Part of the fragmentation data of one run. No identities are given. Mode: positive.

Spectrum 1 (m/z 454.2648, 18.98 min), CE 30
54.711 100
110.461 96

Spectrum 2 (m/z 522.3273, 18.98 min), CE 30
88.112 100
319.932 39
294.610 35
64.470 34

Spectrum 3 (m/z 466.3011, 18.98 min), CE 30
88.112 100
330.586 76
139.601 71
133.086 70
203.198 63
137.342 61

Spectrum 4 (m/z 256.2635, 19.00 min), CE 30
256.264 100
194.007 12
210.020 9
128.052 9
131.173 9
164.039 9

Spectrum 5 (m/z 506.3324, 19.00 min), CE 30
88.112 100
330.704 18
488.872 17
122.005 16
390.089 16
160.176 15

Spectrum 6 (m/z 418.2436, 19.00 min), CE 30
88.112 100
102.128 53
74.096 37
130.050 30
174.203 28

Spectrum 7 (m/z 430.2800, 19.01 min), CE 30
88.112 100
102.127 30
186.622 18
242.396 17
219.137 15

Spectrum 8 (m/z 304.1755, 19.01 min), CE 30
205.988 100
52.230 96
65.646 93
93.536 88
52.031 87
103.852 84

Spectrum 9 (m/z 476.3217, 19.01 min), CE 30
88.112 100
74.097 37
59.060 36
102.127 36
107.855 27

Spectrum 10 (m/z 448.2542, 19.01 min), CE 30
88.112 100
209.516 10
99.463 9

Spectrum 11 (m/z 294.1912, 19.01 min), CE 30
289.978 100
237.880 89
120.085 88
197.177 85

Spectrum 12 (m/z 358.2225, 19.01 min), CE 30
88.112 100
104.888 36
102.127 29
221.137 28

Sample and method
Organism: Caenorhabditis elegans
Mass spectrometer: Thermo Orbitrap ID-X Tribrid
Run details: method: positive mode lipidomics, C18; material: whole worms (day 1 adults); genotype: osm-8(dr170) mutant; time: day 1 adult; medium: NGM plates with OP50, 51 mM NaCl; chromatography: Reversed phase; Thermo Accucore Vanquish C18+ UHPLC (100 x 2.1mm, 1.5um)
Data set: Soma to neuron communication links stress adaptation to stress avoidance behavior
